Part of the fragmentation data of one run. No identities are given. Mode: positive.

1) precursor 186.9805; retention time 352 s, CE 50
vs above 50% of base peak at m/z 89.952 / 119.974 / 156.131 / 166.097.

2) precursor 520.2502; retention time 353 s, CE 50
vs above 50% of base peak at m/z 84.044.
s 20-50% at m/z 100.140 / 101.071 / 131.898 / 173.016 / 173.166 / 194.218 / 228.931.

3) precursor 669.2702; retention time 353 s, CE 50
vs above 50% of base peak at m/z 354.118.
s 20-50% at m/z 102.983 / 132.158 / 361.008.

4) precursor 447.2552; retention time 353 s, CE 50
vs above 50% of base peak at m/z 73.885 / 82.004 / 84.044 / 101.071 / 133.102 / 139.180 / 335.134.

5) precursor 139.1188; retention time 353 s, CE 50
vs above 50% of base peak at m/z 92.110.
m 5-20% at m/z 74.087 / 121.040 / 129.925.

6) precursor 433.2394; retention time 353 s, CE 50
vs above 50% of base peak at m/z 118.087.
s 20-50% at m/z 53.071 / 119.129 / 204.136 / 373.247 / 425.015.

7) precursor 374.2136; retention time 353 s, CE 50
vs above 50% of base peak at m/z 59.060.
s 20-50% at m/z 67.470 / 156.720 / 203.013.
m 5-20% at m/z 103.241 / 125.538 / 130.815.

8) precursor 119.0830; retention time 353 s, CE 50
vs above 50% of base peak at m/z 59.073 / 60.076.
s 20-50% at m/z 58.065 / 59.069.

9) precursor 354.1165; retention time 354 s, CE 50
vs above 50% of base peak at m/z 354.117.
w below 5% at m/z 329.021.

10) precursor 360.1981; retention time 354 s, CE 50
vs above 50% of base peak at m/z 84.045 / 91.054.
s 20-50% at m/z 101.071 / 126.871 / 129.066 / 146.093.

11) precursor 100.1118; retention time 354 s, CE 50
vs above 50% of base peak at m/z 100.112.
s 20-50% at m/z 55.054 / 83.086.
m 5-20% at m/z 43.034 / 70.995.

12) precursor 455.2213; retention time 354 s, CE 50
vs above 50% of base peak at m/z 140.068.
m 5-20% at m/z 74.096 / 95.857 / 338.149.

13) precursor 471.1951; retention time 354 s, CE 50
vs above 50% of base peak at m/z 156.042.
s 20-50% at m/z 215.116 / 274.363 / 408.819.

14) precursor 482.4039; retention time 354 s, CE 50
vs above 50% of base peak at m/z 52.634 / 58.141 / 73.809 / 78.354 / 81.270 / 236.345 / 455.901.

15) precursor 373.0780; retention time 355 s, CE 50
vs above 50% of base peak at m/z 159.008 / 202.015.
s 20-50% at m/z 53.140 / 231.448.
m 5-20% at m/z 91.252 / 257.813.

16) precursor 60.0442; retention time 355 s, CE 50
vs above 50% of base peak at m/z 60.044.
s 20-50% at m/z 43.018.
w below 5% at m/z 42.034.

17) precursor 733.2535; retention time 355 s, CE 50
vs above 50% of base peak at m/z 557.160 / 616.175.
s 20-50% at m/z 497.139 / 498.150.
m 5-20% at m/z 286.782 / 483.128 / 524.189.

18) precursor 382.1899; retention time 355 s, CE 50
vs above 50% of base peak at m/z 63.444 / 96.612 / 137.045 / 347.509.

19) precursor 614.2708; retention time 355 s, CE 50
vs above 50% of base peak at m/z 247.907 / 496.155 / 522.196 / 555.171.

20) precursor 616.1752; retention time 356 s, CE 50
vs above 50% of base peak at m/z 497.141 / 498.150 / 557.163 / 616.176.
m 5-20% at m/z 468.103 / 482.121 / 483.127.
w below 5% at m/z 145.979 / 496.137.

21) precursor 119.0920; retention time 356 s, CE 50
vs above 50% of base peak at m/z 119.090.
m 5-20% at m/z 59.068 / 59.073 / 60.076.
w below 5% at m/z 58.065.

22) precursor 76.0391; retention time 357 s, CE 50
vs above 50% of base peak at m/z 58.065 / 76.039.

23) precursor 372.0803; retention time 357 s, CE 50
vs above 50% of base peak at m/z 201.017.
s 20-50% at m/z 53.908 / 118.134 / 145.824 / 159.991 / 275.923.

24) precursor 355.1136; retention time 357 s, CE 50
vs above 50% of base peak at m/z 51.709 / 52.658 / 68.419 / 75.299 / 102.871 / 189.147.

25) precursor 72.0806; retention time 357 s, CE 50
vs above 50% of base peak at m/z 72.081.
s 20-50% at m/z 55.054.

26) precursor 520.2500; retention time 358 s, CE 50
vs above 50% of base peak at m/z 84.044.
s 20-50% at m/z 56.995 / 129.066 / 146.093 / 171.077 / 209.921 / 240.222 / 277.231.

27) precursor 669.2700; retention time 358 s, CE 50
vs above 50% of base peak at m/z 354.118.
s 20-50% at m/z 77.079 / 105.850 / 185.965 / 415.230.

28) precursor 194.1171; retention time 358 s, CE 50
vs above 50% of base peak at m/z 135.044 / 194.117.
s 20-50% at m/z 58.065 / 107.049.

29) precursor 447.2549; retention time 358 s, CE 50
vs above 50% of base peak at m/z 94.882 / 253.967 / 268.258 / 290.191 / 316.685 / 379.017 / 409.980 / 444.835.

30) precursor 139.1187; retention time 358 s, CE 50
vs above 50% of base peak at m/z 92.110.
m 5-20% at m/z 74.087 / 121.040.

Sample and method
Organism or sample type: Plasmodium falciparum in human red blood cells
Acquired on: Thermo Orbitrap Exploris 240
Material: red blood cells
Strain: PfD7-GFP
Time: 8 h
Health: infected
Dose: 41 µM
Sample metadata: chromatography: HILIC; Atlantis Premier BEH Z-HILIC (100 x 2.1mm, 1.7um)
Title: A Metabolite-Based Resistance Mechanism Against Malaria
